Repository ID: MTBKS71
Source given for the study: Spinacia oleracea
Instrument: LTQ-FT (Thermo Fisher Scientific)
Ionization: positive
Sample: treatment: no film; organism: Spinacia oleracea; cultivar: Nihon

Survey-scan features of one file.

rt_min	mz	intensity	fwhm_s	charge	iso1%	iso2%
22.00	308.001	1.4e4	22	-	-	-
22.00	368.563	1.4e4	17	-	-	-
22.00	1145.507	1.3e4	9	2	100	-
22.00	325.204	1.0e4	17	-	-	-
22.00	269.806	8.5e3	18	-	-	-
22.00	376.033	8.2e3	20	-	-	-
22.02	552.859	2.5e4	13	-	-	-
22.02	789.793	2.5e4	20	-	-	-
22.02	1105.701	2.1e4	23	-	-	-
22.02	502.604	2.0e4	22	-	-	-
22.02	425.280	1.8e4	23	-	-	-
22.02	394.895	1.6e4	14	-	-	-
22.02	368.578	1.1e4	26	-	-	-
22.02	693.166	1.0e4	9	-	-	-
22.02	368.572	1.0e4	29	-	-	-
22.02	709.140	1.0e4	9	-	-	-
22.02	539.595	8.3e3	17	-	-	-
22.05	789.781	2.5e4	35	-	-	-
22.05	1120.734	2.2e4	20	-	-	-
22.05	610.274	2.0e4	9	-	-	-
22.05	350.118	1.8e4	11	-	-	-
22.05	394.904	1.7e4	17	-	-	-
22.05	502.597	1.5e4	11	-	-	-
22.05	1135.035	1.4e4	7	-	-	-
22.05	1028.919	9.6e3	9	-	-	-
22.05	249.206	7.7e3	24	-	-	-
22.08	1257.514	1.7e4	5	-	-	-
22.08	1234.718	1.2e4	7	-	-	-
22.08	610.213	9.4e3	86	-	-	-
22.08	378.030	8.1e3	39	-	-	-
22.11	1029.097	2.2e4	7	-	-	-
22.11	657.168	1.4e4	9	-	-	-
22.11	921.397	1.3e4	9	-	-	-
22.11	1028.937	1.3e4	15	3	238	-
22.14	552.844	2.0e4	18	-	-	-
22.14	1141.274	1.5e4	7	1	62	-
22.18	691.083	2.6e4	13	-	-	-
22.18	394.910	1.8e4	13	-	-	-
22.18	502.611	1.6e4	13	-	-	-
22.18	469.355	1.4e4	50	-	-	-
